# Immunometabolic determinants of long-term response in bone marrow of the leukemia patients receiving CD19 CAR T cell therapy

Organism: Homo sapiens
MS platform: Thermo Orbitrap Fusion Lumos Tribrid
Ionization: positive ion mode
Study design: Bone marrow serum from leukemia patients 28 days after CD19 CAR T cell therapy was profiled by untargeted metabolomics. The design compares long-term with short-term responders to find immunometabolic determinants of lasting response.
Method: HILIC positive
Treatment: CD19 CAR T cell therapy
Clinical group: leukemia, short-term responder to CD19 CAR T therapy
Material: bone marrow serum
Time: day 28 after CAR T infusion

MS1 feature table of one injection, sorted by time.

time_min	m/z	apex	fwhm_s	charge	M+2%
9.15	325.1133	5.0e5	4	-	-
9.15	85.0284	4.1e5	4	-	-
9.15	97.0284	3.1e5	3	-	-
9.15	487.1656	3.1e5	3	-	-
9.15	228.1959	3.0e5	27	-	-
9.15	246.1813	2.6e5	2	-	-
9.15	505.1767	2.2e5	3	-	-
9.17	189.1598	1.5e6	5	1	-
9.17	161.1284	1.3e6	4	1	-
9.18	191.0662	9.6e5	2	-	-
9.20	235.0926	4.3e5	3	-	-
9.20	189.1347	3.4e5	4	-	-
9.20	97.0760	3.3e5	62	-	-
9.21	199.0161	2.7e5	16	-	-
9.22	284.0330	5.1e5	16	-	-
9.22	137.9874	4.3e5	16	-	-
9.22	205.0819	3.7e5	4	-	-
9.22	346.9868	1.9e5	11	-	-
9.23	361.0407	4.4e5	16	-	-
9.23	154.9902	3.3e5	16	-	-
9.23	429.2769	2.0e5	2	-	-
9.24	691.0114	1.4e6	14	1	-
9.24	708.0379	1.2e6	13	1	-
9.24	86.5016	6.8e5	16	-	-
9.24	113.9636	6.7e5	10	-	-
9.24	112.0994	4.7e5	16	-	-
9.24	155.9742	3.3e5	15	-	-
9.24	706.0422	1.9e5	6	-	-
9.25	300.0246	1.9e6	17	1	-
9.25	299.0566	1.4e6	16	1	-
9.25	282.0578	1.1e6	3	-	-
9.25	169.9773	9.6e5	16	-	-
9.25	243.0063	7.2e5	16	-	-
9.25	128.9507	7.0e5	7	-	-
9.25	111.9844	3.8e5	16	-	-
9.25	353.0103	3.6e5	9	-	-
9.25	157.0058	3.1e5	15	-	-
9.25	240.0431	2.5e5	15	-	-
9.25	256.0345	2.1e5	16	-	-
9.25	221.0769	1.9e5	3	-	-
9.25	689.0160	1.8e5	14	-	-
9.25	520.1210	1.8e6	3	1	-
9.25	86.5033	5.3e5	16	-	-
9.25	229.9986	3.4e5	15	-	-
9.25	191.1390	2.4e5	3	-	-
9.25	647.0219	2.4e5	12	-	-
9.25	197.0008	1.7e5	16	-	-
9.26	176.1159	3.9e5	3	-	-
9.26	158.0924	2.8e5	3	-	-
9.27	111.0552	7.4e5	3	-	-
9.27	127.0978	6.9e5	5	-	-
9.27	322.0771	5.2e5	2	-	-
9.27	129.1021	4.2e5	2	-	-
9.27	99.0915	3.1e5	2	-	-
9.28	110.0712	1.0e6	5	-	-
9.28	490.1193	5.4e5	3	-	-
9.28	495.1228	2.1e5	4	-	-
9.28	289.1624	1.7e5	4	-	-
9.29	178.2875	4.0e5	6	-	-
9.29	148.1098	3.0e5	3	-	-
9.29	112.0757	1.9e5	6	-	-
9.29	82.0651	1.8e5	6	-	-
9.30	461.0032	1.7e6	3	1	-
9.30	99.0916	1.3e6	3	-	-
9.30	590.0830	8.4e5	3	-	-
9.30	343.0471	2.2e5	16	-	-
9.30	472.7923	2.0e5	3	-	-
9.31	85.0647	4.1e5	5	-	-
9.31	277.1031	3.3e5	2	-	-
9.31	247.0925	2.7e5	3	-	-
9.31	100.0756	2.5e5	9	-	-
9.31	465.9578	1.9e5	2	-	-
9.32	478.0991	1.8e6	3	1	-
9.32	160.0604	1.0e6	4	-	-
9.32	132.0655	4.7e5	4	-	-
9.33	128.0706	1.7e5	8	-	-
9.34	110.0712	1.6e6	4	-	-
9.34	189.0870	1.4e6	3	-	-
9.34	129.0658	8.9e5	2	-	-
9.34	461.1729	7.6e5	4	1	13
9.34	70.0651	4.5e5	8	-	-
9.34	235.0927	4.3e5	4	-	-
9.34	255.0467	3.6e5	4	-	-
9.34	469.0263	2.6e5	5	-	-
9.34	85.0760	2.5e5	9	-	-
9.34	143.0815	1.8e5	4	-	-
9.35	187.0714	1.3e6	4	1	-
9.35	131.0814	1.1e6	3	-	-
9.35	337.0495	1.1e6	4	1	12
9.35	447.1574	6.3e5	4	1	-
9.35	660.0696	5.9e5	3	1	-
9.35	159.0764	3.9e5	4	-	-
9.35	629.1273	2.1e5	3	-	-
9.36	415.0687	4.8e5	4	1	38
9.36	457.0790	2.2e5	3	-	-
9.37	304.1617	7.1e5	3	-	-
9.37	391.0661	6.2e5	5	-	-
9.37	144.0324	5.7e5	4	-	-
9.37	184.0733	5.0e5	11	-	-
9.37	335.0381	3.0e5	5	-	-
9.37	287.0553	2.9e5	5	-	-
9.37	349.0553	2.6e5	4	-	-
9.37	463.1347	2.1e5	4	-	-
9.37	477.1502	2.0e5	4	-	-
9.38	353.0265	4.0e5	3	-	-
9.38	431.0461	2.3e5	3	-	-
9.38	429.0220	2.1e5	3	-	-
9.38	223.0749	2.1e5	3	-	-
9.39	110.0712	1.9e6	3	-	-
9.39	276.1555	1.3e6	2	-	-
9.39	111.0553	7.4e5	7	-	-
9.39	215.0877	7.0e5	6	1	11
9.39	355.0740	6.7e5	2	-	-
9.39	229.1035	6.1e5	6	1	-
9.39	124.0869	4.2e5	27	-	-
9.39	249.0719	2.9e5	3	-	-
9.39	202.9971	2.6e5	8	-	-
9.39	88.0757	2.2e5	21	-	-
9.40	138.0274	4.4e5	5	-	-
9.40	290.1462	3.0e5	3	-	-
9.41	123.0403	5.2e5	5	-	-
9.41	303.1777	2.0e5	3	-	-
9.42	126.1365	1.2e6	37	-	-
9.42	262.1399	7.9e5	4	1	-
9.42	157.0801	6.9e5	9	1	-
9.42	125.1073	5.6e5	22	-	-
9.42	320.0346	5.6e5	4	-	-
9.42	209.0590	3.9e5	4	-	-
9.42	275.1716	3.1e5	3	-	-
9.42	358.1359	2.3e5	3	-	-
9.42	320.0222	1.9e5	4	-	-
9.42	184.0566	1.8e5	35	-	-
9.43	304.0272	1.2e6	5	1	24
9.43	263.0132	9.0e5	4	-	-
9.43	323.0217	4.4e5	4	1	-
9.43	586.0333	2.5e5	4	-	-
9.43	503.0242	2.4e5	2	-	-
9.44	360.9775	4.2e5	5	1	16
9.44	320.0048	4.0e5	8	-	-
9.44	278.9781	3.0e5	7	-	-
9.44	163.1077	2.6e5	2	-	-
9.44	693.7040	2.0e5	2	3	-
9.44	326.0092	1.7e5	6	-	-
9.45	143.0357	7.3e5	21	-	-
9.45	125.0277	2.9e5	20	-	-
9.45	185.0590	2.3e5	17	-	-
9.46	186.0430	6.1e5	21	-	-
9.46	279.0500	6.1e5	19	1	16
9.46	368.0328	2.8e5	14	-	-
9.46	409.0094	1.7e5	11	-	-
9.47	202.0561	1.0e6	19	-	-
9.48	125.1072	5.8e5	4	1	-
9.48	238.0674	1.8e5	14	-	-
9.49	116.0706	1.6e6	5	-	-
9.49	370.0737	1.1e6	2	1	-
9.49	267.0478	9.2e5	15	1	27
9.49	325.0231	2.1e5	12	-	-
9.49	240.0120	1.8e5	14	-	-
9.49	303.9919	1.7e5	12	-	-
9.50	284.0467	1.7e6	14	1	27
9.50	183.0615	1.4e6	19	1	-
9.50	307.0628	1.3e6	14	1	26
9.50	222.0014	1.3e6	15	-	-
9.50	144.0325	8.5e5	18	-	-
9.50	203.0066	7.8e5	17	-	-
9.50	123.0403	7.3e5	8	1	14
9.50	307.0127	4.6e5	14	-	-
9.50	160.0455	3.7e5	18	-	-
9.50	275.0250	2.9e5	19	-	-
9.50	322.0023	1.8e5	12	-	-
9.50	226.0212	1.7e5	11	-	-
9.51	138.0274	5.7e5	6	1	-
9.51	247.0041	4.5e5	12	-	-
9.51	139.9880	2.4e5	19	-	-
9.51	206.0274	2.1e5	11	-	-
9.51	223.9989	2.1e5	16	-	-
9.51	259.9573	1.9e5	10	-	-
9.51	266.9977	1.9e5	13	-	-
9.52	427.0954	3.0e5	3	-	-
9.53	140.0063	2.3e5	5	-	-
9.54	104.9923	3.0e5	18	-	-
9.55	138.0274	4.6e5	2	-	-
9.56	139.0179	4.9e5	7	-	-
9.56	342.9839	2.2e5	12	1	-
9.57	112.9784	6.7e5	6	-	-
9.57	309.1661	2.4e5	4	-	-
9.59	319.9695	5.9e5	29	-	-
9.59	218.9343	2.7e5	32	-	-
9.61	112.9784	7.4e5	2	-	-
9.62	218.9844	1.1e6	71	-	-
9.62	325.1608	4.4e5	3	-	-
9.62	382.9987	2.8e5	29	-	-
9.62	384.0105	2.6e5	12	-	-
9.63	282.9754	1.8e5	12	-	-
9.64	241.9989	2.9e5	12	-	-
9.65	140.0069	5.9e5	11	-	-
9.65	339.9711	2.1e5	5	-	-
9.65	275.9347	2.0e5	14	-	-
9.66	122.0812	2.2e5	6	-	-
9.66	178.2906	1.7e5	4	-	-
9.67	116.0706	3.5e5	2	-	-
9.67	102.0338	2.8e5	3	-	-
9.67	99.5311	2.4e5	2	-	-
9.70	102.0338	9.7e5	5	-	-
9.71	81.5205	1.7e6	5	-	-
9.71	487.2135	3.8e5	2	-	-
9.71	116.0706	3.2e5	22	-	-
9.72	70.0125	2.2e5	5	-	-
9.72	91.0275	2.2e5	6	-	-
9.73	111.0391	2.0e5	6	-	-
9.76	139.0180	9.0e5	12	-	-
9.76	125.1073	4.2e5	2	-	-
9.78	123.0403	3.3e5	19	-	-
9.80	139.0180	1.1e6	4	-	-
9.81	112.9784	1.4e6	15	-	-
9.81	125.1073	5.4e5	19	-	-
9.82	324.9878	2.0e5	16	-	-
9.83	151.0965	1.0e6	58	-	-
9.84	376.9722	1.8e5	17	-	-
9.86	323.0402	3.3e5	31	-	-
9.86	440.9645	2.0e5	16	-	-
9.86	282.9753	1.7e5	14	-	-
9.87	300.0244	1.7e6	18	-	-
9.87	322.9903	1.4e6	16	1	-
9.87	341.0007	1.9e5	16	-	-
9.87	342.9838	1.9e5	12	-	-
9.88	398.9763	1.2e6	17	-	-
9.88	284.0112	1.1e6	30	1	-
9.88	80.1310	8.1e5	40	-	-
9.88	358.9614	5.0e5	16	-	-
9.88	440.0029	4.9e5	17	-	-
9.88	416.9870	3.2e5	15	-	-
9.88	480.9791	2.9e5	17	1	28
9.88	384.0106	1.9e5	13	1	-
9.90	258.9977	3.7e5	28	-	-
9.90	399.9885	2.3e5	15	-	-
9.91	283.0155	1.3e6	31	-	-
9.91	240.9869	7.3e5	30	1	-
9.91	139.9952	5.4e5	11	-	-
9.91	301.0263	2.5e5	17	-	-
9.91	178.2898	2.4e5	6	-	-
9.91	516.9504	2.4e5	17	-	-
9.91	400.9740	1.9e5	18	-	-
9.91	286.0067	1.7e5	30	-	-
9.92	181.0425	1.8e5	5	-	-
9.93	140.0049	1.0e6	6	-	-
9.93	399.9774	2.0e5	18	-	-
9.94	178.2876	2.3e5	6	-	-
9.95	556.9652	4.3e5	21	-	-
9.96	140.0068	1.1e6	8	-	-
9.96	195.9683	3.4e5	69	-	-
9.96	301.0083	2.7e5	18	-	-
9.97	181.9818	2.5e5	57	-	-
9.98	335.9470	1.2e6	44	-	-
9.99	177.9578	6.6e5	67	-	-
10.00	237.9790	7.8e5	73	-	-
10.01	181.0326	5.9e5	4	-	-
10.01	178.2897	4.1e5	3	-	-
10.01	158.0160	2.7e5	10	-	-
10.01	200.0277	2.2e5	4	-	-
10.02	140.0071	1.4e6	5	-	-
10.02	181.0358	5.3e5	11	-	-
10.02	342.9606	2.9e5	40	-	-
10.03	550.8775	2.2e5	26	-	-
10.03	154.0176	1.8e5	28	-	-
10.04	81.5206	1.2e6	5	-	-
10.04	452.9093	3.0e5	26	-	-
10.04	140.0207	2.0e5	6	-	-
10.05	126.1365	1.0e6	9	-	-
10.05	139.9953	8.2e5	5	-	-
10.07	255.9807	3.6e5	38	-	-
10.08	374.9388	1.4e6	29	-	-
10.08	339.9711	7.4e5	31	-	-
10.08	189.0184	2.1e5	22	-	-
10.09	433.9150	2.7e5	26	-	-
10.09	98.9947	1.7e5	21	-	-
10.10	181.0372	6.9e5	22	-	-
10.10	374.0009	2.5e5	25	-	-
10.10	348.4837	2.3e5	12	-	-
10.10	286.9852	2.3e5	16	-	-
10.11	140.0081	1.7e6	9	-	-
10.13	430.9261	2.3e5	22	-	-
10.13	114.0913	1.7e5	57	-	-
10.13	317.9891	2.0e5	18	-	-
10.14	81.5206	1.9e6	5	-	-
10.14	204.0159	6.7e5	26	-	-
10.14	300.9880	2.2e5	18	-	-
10.14	345.4700	2.2e5	20	-	-
10.14	160.0167	1.8e5	18	-	-
10.14	186.0247	1.8e5	12	-	-
10.15	365.4777	2.1e6	17	2	-
10.15	140.9988	5.9e5	22	-	-
10.15	424.4638	2.9e5	11	-	-
10.15	102.9682	2.9e5	22	-	-
10.15	79.0179	2.5e5	10	-	-
10.15	305.9811	2.4e5	17	-	-
10.15	134.9966	1.9e5	26	-	-
10.15	472.4234	1.8e5	16	-	-
10.16	496.9568	1.6e6	27	-	-
10.16	116.9859	1.5e6	23	-	-
10.16	435.4670	1.4e6	7	1	19
10.16	102.0338	1.1e6	5	-	-
10.16	418.9468	1.0e6	15	-	-
10.16	493.9481	6.5e5	7	2	-
10.16	474.9748	6.1e5	17	-	-
10.16	99.5311	6.1e5	9	-	-
10.16	277.4778	5.4e5	4	-	-
10.16	116.0019	4.3e5	21	-	-
10.16	71.9519	4.2e5	21	-	-
10.16	218.9967	4.1e5	5	-	-
10.16	70.0125	3.6e5	7	-	-
10.16	278.9681	3.0e5	21	-	-
10.16	502.9538	2.9e5	5	-	-
10.16	142.9980	2.8e5	15	-	-
10.16	91.0276	2.7e5	13	-	-
10.16	344.9646	2.7e5	8	-	-
10.16	374.4833	2.6e5	9	2	-
10.16	459.9731	2.5e5	9	-	-
10.16	514.4612	2.4e5	9	-	-
10.16	80.9880	2.1e5	14	-	-
10.16	214.9538	1.8e5	27	-	-
10.16	288.4799	1.7e5	13	-	-
10.17	218.0337	1.9e6	24	1	-
10.17	177.0072	1.6e6	23	-	-
10.17	376.9857	1.5e6	15	2	-
10.17	260.9575	1.2e6	20	-	-
10.17	126.1365	1.0e6	7	-	-
10.17	306.9967	7.7e5	15	2	-
10.17	339.0177	7.5e5	19	-	-
10.17	444.4723	6.9e5	6	2	-
10.17	162.0054	6.7e5	22	-	-
10.17	292.9860	5.8e5	17	-	-
10.17	241.0498	4.0e5	17	-	-
10.17	295.4888	3.7e5	8	-	-
10.17	435.9689	3.7e5	10	2	-
10.17	730.9314	3.5e5	7	1	-
10.17	111.0391	2.8e5	8	-	-
10.17	228.0020	2.6e5	6	-	-
10.17	358.4688	2.6e5	8	-	-
10.17	197.9501	2.3e5	19	-	-
10.17	385.9912	2.2e5	9	-	-
10.17	101.9842	1.9e5	12	-	-
10.17	207.4886	1.8e5	10	-	-
10.17	353.9697	1.8e5	12	-	-
10.18	185.0214	1.9e6	24	-	-
10.18	286.4833	1.2e6	13	-	-
10.18	176.0232	8.5e5	25	-	-
10.18	219.0177	8.2e5	23	-	-
10.18	80.1310	7.2e5	19	-	-
10.18	423.9592	5.0e5	7	-	-
10.18	415.4590	4.9e5	9	-	-
10.18	334.9964	4.6e5	20	-	-
10.18	298.4931	3.7e5	3	-	-
10.18	130.9891	3.2e5	15	-	-
10.18	576.9355	2.9e5	14	-	-
10.18	378.9825	2.4e5	5	-	-
10.18	249.0647	1.9e5	22	-	-
10.18	386.4836	1.7e5	5	-	-
10.19	159.0077	1.0e6	25	-	-
10.19	182.0255	4.9e5	23	-	-
10.19	316.9968	4.3e5	22	1	-
10.19	367.4743	3.1e5	9	-	-
10.19	336.4650	2.8e5	9	-	-
10.19	178.2908	1.9e5	5	-	-
10.20	100.0288	6.1e5	15	-	-
10.20	293.0911	2.0e5	17	-	-
10.21	91.0235	4.0e5	15	-	-
10.21	258.9606	3.6e5	21	-	-
10.21	177.0184	3.0e5	18	-	-
10.21	358.0122	2.4e5	20	-	-
10.21	286.9586	2.1e5	16	-	-
10.21	436.9571	1.9e5	13	-	-
10.22	532.9278	7.3e5	25	-	-
10.22	181.0379	5.8e5	18	-	-
10.22	298.0112	4.3e5	20	-	-
10.22	183.0327	2.9e5	24	-	-
10.22	497.9604	2.1e5	20	-	-
10.22	366.4784	2.0e5	4	-	-
10.22	140.0209	1.9e5	5	-	-
10.23	140.0058	1.4e6	6	-	-
10.23	147.9919	3.6e5	21	-	-
10.23	319.9947	3.1e5	18	-	-
10.23	327.2508	2.7e5	51	-	-
10.23	372.9431	2.6e5	26	-	-
10.23	276.0330	2.5e5	58	-	-
10.23	80.9880	2.1e5	3	-	-
10.23	256.9806	1.8e5	5	-	-
10.23	298.0167	1.7e5	9	-	-
10.24	141.9978	9.9e5	22	-	-
10.24	313.9637	7.9e5	26	-	-
10.24	272.9370	4.1e5	26	-	-
10.24	353.9578	2.1e5	25	-	-
10.25	140.0079	1.8e6	10	-	-
10.25	294.9206	3.3e5	39	-	-
10.25	158.0197	2.8e5	5	-	-
10.25	191.0228	1.9e5	16	-	-
10.25	328.0019	1.9e5	28	-	-
10.25	205.0384	1.9e5	22	-	-
10.26	392.9498	2.8e5	27	-	-
10.27	151.0965	9.0e5	3	-	-
